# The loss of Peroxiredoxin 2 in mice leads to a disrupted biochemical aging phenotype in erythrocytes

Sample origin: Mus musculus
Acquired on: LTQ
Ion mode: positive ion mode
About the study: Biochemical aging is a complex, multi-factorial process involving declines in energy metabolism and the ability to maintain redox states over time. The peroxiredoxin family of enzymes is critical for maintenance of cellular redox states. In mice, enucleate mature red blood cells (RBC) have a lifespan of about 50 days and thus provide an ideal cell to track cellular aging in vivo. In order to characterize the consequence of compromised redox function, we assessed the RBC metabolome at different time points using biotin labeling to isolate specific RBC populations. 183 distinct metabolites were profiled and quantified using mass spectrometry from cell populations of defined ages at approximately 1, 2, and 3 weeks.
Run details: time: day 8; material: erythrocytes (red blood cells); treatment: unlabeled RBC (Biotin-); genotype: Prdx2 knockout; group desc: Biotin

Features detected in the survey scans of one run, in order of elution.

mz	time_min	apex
360.8	0.64	3.2e4
589.3	0.64	3.1e4
674.6	0.64	3.1e4
638.6	0.64	3.1e4
708.6	0.64	3.1e4
433.2	0.64	3.0e4
858.6	0.64	2.9e4
590.2	0.64	2.8e4
572.4	0.64	2.7e4
675.7	0.64	2.6e4
597.5	0.64	2.6e4
859.6	0.64	2.6e4
555.4	0.64	2.4e4
785.9	0.64	2.2e4
826.7	0.64	2.2e4
910.5	0.64	2.1e4
726.6	0.64	1.9e4
292.9	0.64	1.7e4
876.6	0.64	1.7e4
555.9	0.64	1.6e4
908.6	0.64	1.2e4
960.6	0.64	1.2e4
417.3	0.65	7.6e4
536.6	0.65	7.5e4
690.6	0.65	6.5e4
362.8	0.65	6.0e4
568.6	0.65	5.2e4
622.4	0.65	5.2e4
573.3	0.65	5.0e4
672.4	0.65	5.0e4
606.4	0.65	4.6e4
636.5	0.65	4.6e4
724.4	0.65	4.4e4
588.6	0.65	4.3e4
516.6	0.65	4.1e4
774.7	0.65	4.0e4
678.4	0.65	3.9e4
712.5	0.65	3.9e4
788.3	0.65	3.8e4
581.6	0.65	3.7e4
603.7	0.65	3.5e4
640.5	0.65	3.5e4
758.5	0.65	3.5e4
279.1	0.65	3.3e4
498.7	0.65	3.2e4
746.4	0.65	3.2e4
500.7	0.65	3.1e4
658.6	0.65	3.1e4
706.6	0.65	3.1e4
256.9	0.65	3.0e4
736.4	0.65	3.0e4
695.6	0.65	3.0e4
836.6	0.65	2.9e4
596.6	0.65	2.9e4
749.8	0.65	2.6e4
644.6	0.65	2.5e4
705.6	0.65	2.4e4
642.8	0.65	2.4e4
560.3	0.65	2.4e4
229.0	0.65	2.4e4
882.3	0.65	2.3e4
773.7	0.65	2.1e4
832.5	0.65	2.1e4
488.5	0.65	1.9e4
592.7	0.65	1.9e4
557.6	0.65	1.8e4
764.7	0.65	1.8e4
504.6	0.65	1.7e4
809.3	0.65	1.6e4
609.8	0.65	1.5e4
505.5	0.65	1.5e4
571.3	0.65	1.4e4
550.3	0.65	1.4e4
346.8	0.65	1.3e4
625.6	0.65	1.3e4
489.7	0.65	1.2e4
316.8	0.65	8.7e4
165.0	0.65	7.8e4
552.6	0.65	7.7e4
197.0	0.65	6.9e4
236.1	0.65	6.4e4
248.9	0.65	6.3e4
484.6	0.65	5.9e4
604.6	0.65	5.7e4
213.1	0.65	5.7e4
468.8	0.65	5.2e4
265.0	0.65	5.2e4
233.0	0.65	5.2e4
520.6	0.65	5.0e4
667.6	0.65	4.5e4
702.6	0.65	4.5e4
526.5	0.65	4.4e4
623.6	0.65	4.3e4
688.5	0.65	4.2e4
824.5	0.65	4.2e4
620.5	0.65	4.1e4
685.5	0.65	4.0e4
607.4	0.65	3.8e4
626.3	0.65	3.5e4
538.7	0.65	3.2e4
